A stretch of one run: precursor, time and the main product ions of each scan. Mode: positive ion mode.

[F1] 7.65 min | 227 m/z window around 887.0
71.0494 164
75.0465 182
81.0774 171
83.0569 228
85.0354 230
85.0717 163
93.0743 164
95.0537 284
97.0320 161
97.0684 261
99.0476 310
100.1157 263
101.0623 205
109.0652 211
111.0443 342
113.0599 165
115.0393 301
121.0651 196
125.0601 268
127.0393 166
129.0549 160
133.0650 163
137.0602 220
139.0758 166
142.9389 296
151.0759 202
153.0550 159
164.9210 349
167.0705 181
180.8948 164
182.1545 210
210.1495 611
387.2496 825
388.2528 198
409.2318 999
410.2350 213

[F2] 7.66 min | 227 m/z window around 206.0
51.0234 35
53.0026 28
53.0390 76
55.0182 54
55.0546 208
59.0495 28
59.0607 75
65.0388 86
67.0544 68
69.0337 29
71.0493 36
77.0410 46
79.0591 85
80.0544 33
81.0774 49
83.0568 46
83.0931 81
85.0717 39
91.0595 101
93.0743 36
95.0536 118
95.0900 33
98.9788 33
99.0476 29
100.1156 999
101.1179 55
105.0461 32
105.0712 29
107.0504 29
107.0869 32
109.0649 40
111.0442 85
111.0806 32
115.0543 31
155.0704 63
173.0811 48

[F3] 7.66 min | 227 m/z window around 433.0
55.0546 707
56.0579 34
57.0702 38
59.0607 223
67.0544 29
73.0649 44
82.0727 29
83.0567 157
83.0931 77
91.0595 24
98.0999 26
100.0792 49
100.1156 220
111.0442 93
128.0707 28
182.1542 44
209.1652 24
210.1490 999
211.1526 128
227.1756 129
228.1597 372
229.1632 51
242.1752 328
243.1788 49
245.1862 43
259.2019 56
337.2123 413
338.2155 72
355.2229 109
369.2387 252
370.2420 58
387.2490 99
388.2527 25
409.2311 474
410.2345 100
425.2053 29

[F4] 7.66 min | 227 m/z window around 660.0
55.0546 219
59.0607 70
70.0653 41
79.0592 38
81.0774 45
82.0727 48
83.0568 66
83.0932 195
85.0717 38
87.0502 43
91.0596 39
95.0536 46
97.0683 39
98.1000 40
99.0476 38
100.0793 132
100.1157 999
101.1179 63
110.0603 48
111.0443 233
111.0807 39
112.0759 59
126.0916 42
128.0708 159
140.0709 76
182.1543 630
183.1578 75
209.1653 104
210.1493 286
227.1758 49
249.1577 46
387.2494 113
598.4186 220
599.4072 114
620.4001 91
621.3892 55

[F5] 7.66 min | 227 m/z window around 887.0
75.0465 123
83.0568 122
85.0353 145
87.0502 104
93.0743 135
95.0537 176
97.0684 124
99.0476 204
100.1156 166
109.0651 166
111.0443 253
112.8959 104
115.0394 168
121.0651 124
123.0444 112
123.0807 130
125.0601 151
127.0393 122
129.0549 116
137.0600 135
139.0394 116
139.0757 104
142.9388 150
149.0601 124
151.0758 108
153.0551 121
163.0758 112
164.9210 270
165.0549 109
182.1544 159
210.1494 469
281.1844 104
387.2496 741
388.2530 207
409.2317 999
410.2351 186

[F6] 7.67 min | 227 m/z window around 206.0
51.0233 40
53.0390 68
55.0182 51
55.0546 227
59.0607 60
65.0388 94
67.0544 76
69.0336 31
77.0410 48
79.0591 94
80.0544 28
81.0774 57
83.0567 49
83.0931 95
85.0716 35
91.0595 115
93.0742 49
95.0535 120
95.0900 41
98.9788 45
100.1156 999
101.0621 30
101.1178 57
105.0460 38
105.0712 41
107.0869 38
109.0649 40
111.0442 74
111.0806 29
115.0543 29
123.0441 28
123.0806 31
125.0599 29
137.0599 30
155.0704 62
173.0811 40

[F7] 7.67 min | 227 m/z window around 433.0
55.0546 634
56.0580 32
57.0702 39
59.0607 176
67.0545 26
73.0649 42
82.0726 25
83.0567 157
83.0931 76
98.0998 21
100.0792 37
100.1156 211
111.0442 87
128.0706 28
182.1542 34
209.1650 28
210.1490 999
211.1526 134
227.1756 130
228.1596 385
229.1631 51
242.1752 334
243.1788 51
245.1862 42
259.2019 66
337.2122 399
338.2157 78
355.2230 112
356.2262 23
369.2386 269
370.2422 63
387.2490 94
388.2530 23
409.2311 504
410.2344 114
425.2048 32

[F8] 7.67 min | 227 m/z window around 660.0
55.0546 203
59.0607 46
70.0653 47
81.0774 54
82.0727 50
83.0568 68
83.0932 211
95.0536 41
97.0683 40
98.1000 43
100.0793 154
100.1156 999
101.1179 65
110.0603 48
111.0443 265
111.0807 50
112.0759 70
126.0916 47
128.0708 177
140.0708 77
182.1543 770
182.1906 44
183.1577 90
209.1653 99
210.1492 317
210.1855 43
227.1758 48
387.2494 188
388.2526 43
552.4490 44
553.4312 40
598.4183 516
599.4179 191
600.4127 52
620.4002 199
621.3953 86

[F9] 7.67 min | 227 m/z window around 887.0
75.0465 75
81.0774 78
83.0568 75
85.0353 92
85.0718 65
93.0744 68
95.0537 110
97.0684 103
99.0477 123
100.1157 124
101.0622 86
109.0651 88
111.0443 170
113.0599 77
115.0393 106
119.0860 60
121.0651 67
123.0807 60
125.0601 94
128.0708 65
129.0548 86
137.0600 105
142.9388 119
149.0602 60
151.0756 86
163.0758 62
164.9212 145
180.8951 68
182.1545 115
210.1493 410
281.1844 67
387.2496 825
388.2530 180
409.2316 999
410.2352 191
425.2000 69

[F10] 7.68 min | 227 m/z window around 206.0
51.0234 50
53.0026 35
53.0390 82
55.0182 64
55.0546 227
59.0607 55
65.0388 98
67.0544 85
71.0493 40
77.0410 43
79.0591 88
80.0544 33
81.0774 56
83.0568 59
83.0931 81
91.0595 107
93.0742 49
95.0536 133
95.0900 42
97.0683 34
98.9788 40
99.0476 33
100.1156 999
101.0621 33
101.1179 55
105.0461 36
105.0712 40
107.0506 39
107.0869 49
109.0650 46
111.0442 87
111.0806 32
115.0543 34
155.0704 63
167.0704 32
173.0811 35

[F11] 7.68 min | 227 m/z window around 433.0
55.0546 624
56.0579 27
57.0702 35
59.0607 150
67.0544 22
73.0649 41
82.0727 21
83.0567 138
83.0931 65
98.0999 20
100.0792 41
100.1156 195
111.0442 92
128.0707 31
182.1541 32
210.1490 999
211.1525 131
227.1755 109
228.1596 396
229.1631 51
242.1751 320
243.1787 48
245.1861 45
259.2018 62
337.2122 398
338.2155 82
355.2230 114
356.2263 24
369.2386 254
370.2421 58
387.2491 94
388.2526 23
409.2311 502
410.2344 101
411.2367 20
425.2049 28

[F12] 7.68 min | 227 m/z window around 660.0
55.0546 225
70.0653 48
81.0774 46
82.0727 53
83.0569 74
83.0932 211
85.0717 44
87.0502 42
95.0536 52
97.0683 43
98.1000 48
100.0793 174
100.1157 999
101.1179 64
110.0603 52
111.0443 278
111.0807 63
112.0760 72
126.0916 53
128.0709 174
140.0709 77
182.1544 768
182.1906 54
183.1578 89
209.1653 94
210.1493 317
210.1857 46
387.2495 258
388.2527 51
552.4495 43
553.4323 80
598.4185 593
599.4215 213
600.4175 49
620.4004 213
621.4008 86

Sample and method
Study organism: Air samples (PM2.5)
Acquired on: Q Exactive HF-X
Preparation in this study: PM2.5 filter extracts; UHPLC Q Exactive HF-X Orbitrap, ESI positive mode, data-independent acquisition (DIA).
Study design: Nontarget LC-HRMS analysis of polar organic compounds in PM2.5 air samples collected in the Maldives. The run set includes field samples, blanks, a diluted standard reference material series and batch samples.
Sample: method: Q Exactive HF-X Orbitrap, ESI positive, DIA
Title: MCOH LC-Orbitrap HRMS ESI+ POC Dataset
MassIVE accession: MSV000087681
